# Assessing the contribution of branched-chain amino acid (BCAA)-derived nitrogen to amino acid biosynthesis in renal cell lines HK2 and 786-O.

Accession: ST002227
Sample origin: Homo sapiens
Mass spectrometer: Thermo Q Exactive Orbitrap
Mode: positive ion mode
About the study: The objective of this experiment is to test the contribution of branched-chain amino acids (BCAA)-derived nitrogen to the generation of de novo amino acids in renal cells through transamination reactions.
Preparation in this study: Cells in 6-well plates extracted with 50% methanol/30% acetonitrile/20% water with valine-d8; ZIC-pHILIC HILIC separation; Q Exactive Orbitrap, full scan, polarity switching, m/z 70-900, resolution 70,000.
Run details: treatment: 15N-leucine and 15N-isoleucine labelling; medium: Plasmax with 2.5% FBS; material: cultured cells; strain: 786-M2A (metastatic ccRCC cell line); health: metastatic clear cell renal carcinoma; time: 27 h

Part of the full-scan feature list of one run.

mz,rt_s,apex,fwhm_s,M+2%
127.086,157,2.8e5,10,-
260.127,157,2.6e5,5,-
416.335,157,2.5e5,6,-
252.158,157,2.5e5,9,-
287.232,157,2.4e5,5,-
277.094,157,2.4e5,6,-
342.201,157,2.4e5,7,-
372.185,157,2.4e5,5,-
183.101,157,2.3e5,6,-
237.123,157,2.3e5,6,-
193.133,157,2.2e5,11,-
225.123,157,2.2e5,7,-
155.117,157,2.2e5,13,-
187.144,157,1.6e5,4,-
156.101,157,1.5e5,13,-
416.212,157,1.4e5,5,-
252.143,157,1.3e5,5,-
168.101,157,1.3e5,6,-
268.153,157,1.2e5,13,-
237.169,157,1.2e5,23,-
140.107,157,1.2e5,10,-
129.102,157,1.1e5,22,-
204.122,158,1.2e6,5,-
167.086,158,1.2e6,6,-
232.061,158,9.6e5,5,-
203.048,158,9.1e5,5,-
435.131,158,8.9e5,5,-
215.138,158,7.8e5,5,-
192.068,158,6.7e5,5,-
122.096,158,6.5e5,7,-
170.117,158,6.4e5,5,-
125.071,158,6.0e5,7,-
260.185,158,5.5e5,5,-
170.092,158,5.3e5,4,-
242.117,158,4.9e5,5,-
334.294,158,4.9e5,5,-
122.090,158,4.8e5,5,-
244.263,158,4.8e5,6,-
130.086,158,4.8e5,62,-
181.107,158,4.5e5,5,-
144.065,158,4.2e5,6,-
297.153,158,4.2e5,5,-
328.159,158,4.2e5,5,-
259.103,158,4.0e5,5,-
340.356,158,3.8e5,6,-
231.072,158,3.8e5,9,-
191.091,158,3.6e5,7,-
240.107,158,3.5e5,5,-
198.112,158,3.3e5,7,-
248.105,158,3.0e5,4,-
484.323,158,2.8e5,5,-
270.087,158,2.8e5,6,-
131.016,158,2.7e5,6,-
258.169,158,2.7e5,5,-
147.076,158,2.7e5,5,-
188.066,158,2.6e5,9,-
259.072,158,2.5e5,4,-
165.113,158,2.5e5,13,-
188.127,158,2.3e5,6,-
226.123,158,2.3e5,6,-
144.138,158,2.2e5,9,-
217.154,158,2.2e5,6,-
89.071,158,2.0e5,61,-
186.094,158,2.0e5,5,-
257.099,158,1.9e5,6,-
140.070,158,1.9e5,6,-
241.203,158,1.9e5,9,-
116.070,158,1.9e5,16,-
100.080,158,1.8e5,5,-
354.175,158,1.8e5,5,-
235.117,158,1.7e5,6,-
97.039,158,1.6e5,15,-
189.123,158,1.6e5,7,-
186.112,158,1.5e5,6,-
200.128,158,1.5e5,6,-
212.127,158,1.3e5,5,-
216.122,158,1.0e5,13,-
121.039,159,1.1e6,6,-
139.050,159,1.1e6,6,-
226.128,159,5.0e5,6,-
231.083,159,4.6e5,7,-
273.094,159,3.4e5,5,-
245.063,159,3.3e5,5,-
304.211,159,3.3e5,13,-
163.096,159,2.7e5,5,-
302.195,159,2.7e5,6,-
100.021,159,2.1e5,5,-
214.082,159,1.7e5,6,-
372.346,159,1.5e5,9,-
380.254,159,1.5e5,7,-
272.185,159,1.3e5,11,-
188.091,159,1.2e5,19,-
94.065,159,1.1e5,15,-
168.065,160,5.4e5,6,-
86.060,160,5.2e5,46,-
203.138,160,4.5e5,10,-
150.055,160,3.2e5,6,-
250.093,160,2.9e5,6,-
269.052,160,2.8e5,14,-
299.126,160,1.6e5,5,-
440.147,160,1.3e5,5,-
295.164,160,9.9e4,10,-
318.154,160,9.3e4,11,-
216.066,162,4.9e5,28,-
172.096,162,3.1e5,46,-
250.050,162,2.5e5,42,-
335.024,162,1.6e5,9,-
85.027,162,1.2e5,8,-
128.070,163,2.1e5,23,-
261.159,163,1.5e5,9,-
419.239,163,1.1e5,8,-
159.063,163,1.1e5,12,-
111.055,163,9.7e4,15,-
252.108,164,1.1e5,8,-
122.081,164,1.1e5,39,-
90.054,165,1.2e5,8,-
129.138,165,1.1e5,41,-
101.115,165,1.1e5,10,-
160.096,167,1.5e5,39,-
206.102,167,1.5e5,14,-
227.102,167,1.5e5,15,-
203.088,167,1.1e5,15,-
164.091,168,1.1e5,9,-
127.111,168,8.7e4,7,-
146.165,169,8.6e5,49,-
150.112,169,8.5e5,20,-
302.283,169,1.2e5,8,-
88.050,169,1.0e5,12,-
220.081,171,2.6e5,8,-
220.135,171,1.8e5,14,-
310.329,171,1.5e5,21,-
275.257,171,1.2e5,139,-
461.209,172,3.8e5,10,-
346.072,172,2.8e5,13,-
232.138,172,2.2e5,10,-
176.091,172,2.0e5,51,-
232.249,172,1.1e5,8,-
88.021,172,9.6e4,12,-
154.086,172,9.4e4,41,-
134.027,173,1.1e6,17,-
324.091,173,9.1e5,16,-
157.170,173,6.2e5,211,-
258.073,173,5.1e5,17,-
453.186,173,3.7e5,14,-
264.081,173,3.6e5,16,-
245.112,173,3.3e5,9,-
233.151,173,2.9e5,10,-
323.094,173,2.4e5,16,-
268.138,173,1.7e5,8,-
323.180,173,1.4e5,18,-
174.112,173,1.4e5,6,-
243.096,173,1.2e5,16,-
91.053,173,1.1e5,8,-
318.899,173,9.3e4,13,-
184.096,175,9.5e5,14,-
136.075,175,8.4e5,17,-
309.325,175,7.1e5,23,-
221.115,175,4.6e5,16,-
246.113,175,3.4e5,14,-
103.955,175,2.9e5,226,-
90.055,175,2.4e5,10,-
97.991,175,2.1e5,201,-
173.080,175,2.0e5,17,-
304.073,175,1.8e5,16,-
85.027,175,1.8e5,12,-
196.080,175,1.7e5,39,-
139.017,176,5.3e5,117,-
306.306,176,3.9e5,20,-
220.142,176,1.8e5,17,-
101.107,176,1.7e5,113,-
171.076,176,1.6e5,27,-
98.022,176,1.3e5,12,-
220.160,176,1.3e5,10,-
115.123,176,1.2e5,12,-
370.045,176,1.1e5,14,-
305.123,177,8.5e5,17,-
208.117,177,6.8e5,27,-
132.065,177,3.9e5,14,-
220.153,177,1.8e5,10,-
98.984,179,6.6e5,54,-
274.164,179,4.3e5,14,-
247.143,179,1.1e5,13,-
242.061,179,9.2e4,9,-
182.056,179,8.9e4,12,-
254.159,180,5.9e5,14,-
200.200,180,1.7e5,61,-
220.148,180,1.4e5,9,-
230.138,180,1.0e5,23,-
115.075,180,9.3e4,27,-
142.086,181,1.6e5,47,-
147.168,181,9.2e4,22,-
136.075,182,8.5e5,14,-
198.087,184,6.4e5,18,-
182.102,184,4.2e5,17,-
253.138,184,2.3e5,16,-
146.081,184,1.4e5,36,-
245.095,185,8.2e5,17,-
276.180,185,6.4e5,14,-
165.075,185,4.1e5,18,-
99.055,185,2.3e5,165,-
200.091,185,9.8e4,17,-
254.172,185,9.0e4,25,-
172.133,186,6.1e5,14,-
267.076,186,1.8e5,17,-
282.297,186,1.3e5,21,-
202.921,186,1.0e5,32,-
187.057,188,3.6e5,18,-
155.067,188,1.4e5,10,-
358.367,188,1.2e5,18,-
208.063,188,1.1e5,15,-
112.120,188,1.0e5,28,-
158.096,188,9.4e4,41,-
269.100,189,4.0e5,13,-
145.979,189,9.5e4,35,-
199.180,189,8.7e4,41,-
348.325,190,1.8e5,25,-
281.294,191,5.7e5,28,-
180.044,191,1.9e5,49,-
112.050,191,1.4e5,19,-
139.050,191,1.3e5,26,-
258.107,191,1.0e5,9,-
348.989,191,9.1e4,28,-
212.084,193,1.1e5,25,-
250.987,193,1.1e5,18,-
114.055,194,4.4e5,6,-
309.202,194,2.6e5,40,-
274.909,194,1.9e5,36,-
350.986,194,1.0e5,28,-
316.187,194,9.2e4,41,-
169.033,195,2.9e5,8,-
105.953,195,1.4e5,49,-
120.065,195,9.9e4,17,-
135.101,197,1.1e6,127,-
111.117,197,1.1e6,72,-
162.076,197,3.3e5,19,-
168.946,197,2.1e5,46,-
141.113,198,1.0e6,18,-
137.058,198,4.2e5,10,-
345.086,198,3.9e5,19,-
115.051,198,1.3e5,9,-
260.148,199,3.1e5,13,-
138.055,199,1.3e5,11,-
226.068,199,8.9e4,15,-
136.075,200,8.7e5,15,-
147.983,200,2.3e5,46,-
218.169,200,1.3e5,13,-
144.927,200,1.0e5,30,-
122.060,200,9.7e4,15,-
114.052,202,3.0e5,5,-
159.065,202,2.2e5,18,-
96.044,202,1.9e5,11,-
333.176,202,1.6e5,9,-
388.226,202,1.3e5,35,-
115.051,202,1.1e5,10,-
462.145,202,9.6e4,32,-
218.049,202,9.3e4,11,-
88.075,203,7.1e5,33,-
114.099,203,4.8e5,5,-
234.917,203,3.7e5,55,-
141.065,203,3.1e5,20,-
114.031,203,2.7e5,9,-
219.136,203,2.6e5,11,-
253.179,203,2.3e5,106,-
114.057,203,2.2e5,15,-
350.325,203,2.1e5,144,-
126.066,203,1.8e5,10,-
114.045,203,1.4e5,10,-
241.203,203,1.3e5,11,-
85.027,203,1.1e5,6,-
352.197,204,3.6e5,15,-
114.073,204,3.4e5,14,-
155.092,204,2.7e5,13,-
442.063,204,2.2e5,11,-
612.180,204,1.1e5,14,-
158.030,204,9.8e4,8,-
440.066,205,2.3e5,13,-
199.180,205,1.2e5,18,-
79.021,205,1.1e5,32,-
146.117,205,1.1e5,15,-
152.022,207,4.3e5,18,-
228.122,207,3.7e5,10,-
217.014,207,2.5e5,13,-
538.162,207,1.7e5,8,-
137.045,207,1.3e5,11,-
444.060,207,1.0e5,6,-
218.110,207,9.5e4,54,-
584.471,207,8.7e4,26,-
100.112,208,9.7e5,5,-
177.074,208,6.5e5,18,-
86.071,208,2.7e5,11,-
289.046,208,2.0e5,9,-
219.012,208,1.2e5,13,-
307.142,208,1.0e5,19,-
115.086,209,1.6e5,14,-
123.040,209,1.3e5,64,-
527.433,209,1.2e5,13,-
85.027,209,1.2e5,8,-
229.154,211,5.6e5,17,-
114.079,211,3.8e5,15,-
540.445,211,1.6e5,45,-
137.068,211,1.4e5,8,-
144.138,211,1.3e5,26,-
147.114,211,1.3e5,18,-
302.304,211,1.1e5,13,-
314.106,212,1.9e5,14,-
302.131,212,1.0e5,8,-
98.984,213,6.4e5,12,-
288.110,213,4.7e5,13,-
211.131,213,2.8e5,12,-
158.117,213,1.8e5,23,-
208.063,213,1.1e5,13,-
136.075,214,8.9e5,13,-
106.086,214,5.1e5,19,-
325.153,214,3.7e5,22,-
192.122,214,1.7e5,17,-
210.170,214,1.5e5,12,-
236.129,214,1.3e5,12,-
184.081,214,1.0e5,8,-
395.355,214,9.9e4,41,-
118.050,216,3.6e5,21,-
210.142,216,3.2e5,19,-
131.049,216,3.2e5,5,-
210.163,216,2.0e5,14,-
263.109,216,1.1e5,13,-
321.297,216,1.0e5,30,-
247.226,216,8.9e4,64,-
210.214,216,8.7e4,12,-
276.180,217,6.7e5,18,-
166.078,217,4.3e5,9,-
190.086,217,3.6e5,14,-
166.092,217,3.4e5,10,-
107.049,217,2.3e5,14,-
237.086,217,2.1e5,13,-
232.115,217,2.0e5,13,-
538.162,217,1.4e5,37,-
120.084,217,1.4e5,6,-
316.013,217,1.4e5,19,-
210.105,217,1.3e5,6,-
166.026,217,1.1e5,12,-
155.106,217,9.6e4,18,-
330.059,217,9.4e4,13,-
174.051,217,9.2e4,14,-
210.050,218,5.0e5,14,-
118.065,218,4.8e5,14,-
144.080,218,3.8e5,12,-
354.192,218,2.5e5,12,-
320.242,218,1.9e5,78,-
404.217,218,1.7e5,13,-
158.092,218,1.7e5,13,-
492.086,218,1.5e5,13,-
246.133,218,1.2e5,23,-
212.127,218,1.1e5,19,-
397.110,218,1.1e5,9,-
300.289,218,1.1e5,19,-
215.093,218,9.5e4,19,-
180.101,218,9.4e4,46,-
136.105,218,8.9e4,13,-
207.112,220,9.0e5,13,-
320.294,220,3.8e5,32,-
250.042,220,2.9e5,17,-
275.103,220,1.5e5,16,-
198.112,220,1.2e5,26,-
483.407,220,1.2e5,42,-
167.106,220,9.4e4,35,-
342.201,220,9.1e4,21,-
149.059,221,3.9e5,12,-
167.083,221,2.6e5,10,-
281.139,221,1.6e5,8,-
494.083,221,1.5e5,12,-
212.086,221,1.3e5,21,-
173.066,221,1.2e5,13,-
253.128,221,1.2e5,19,-
76.039,221,1.2e5,22,-
421.137,221,1.1e5,9,-
121.078,221,1.0e5,10,-
172.152,221,9.3e4,19,-
100.112,222,1.1e6,31,-
228.097,222,6.4e5,22,-
137.081,222,2.2e5,16,-
195.048,222,1.5e5,9,-
212.084,222,1.5e5,21,-
166.062,222,1.3e5,13,-
253.263,222,1.2e5,25,-
139.050,222,1.1e5,17,-
166.029,222,1.0e5,10,-
258.080,222,9.8e4,6,-
98.984,224,6.2e5,21,-
227.138,224,3.6e5,31,-
265.139,224,1.5e5,16,-
239.105,224,1.5e5,19,-
228.268,224,1.2e5,35,-
212.105,224,1.2e5,9,-
159.062,225,5.1e5,14,-
315.157,225,1.2e5,26,-
122.081,225,1.1e5,34,-
141.113,226,1.2e6,9,-
133.099,226,9.8e5,8,-
139.097,226,4.3e5,14,-
215.077,226,1.1e5,10,-
191.127,227,1.2e5,37,-
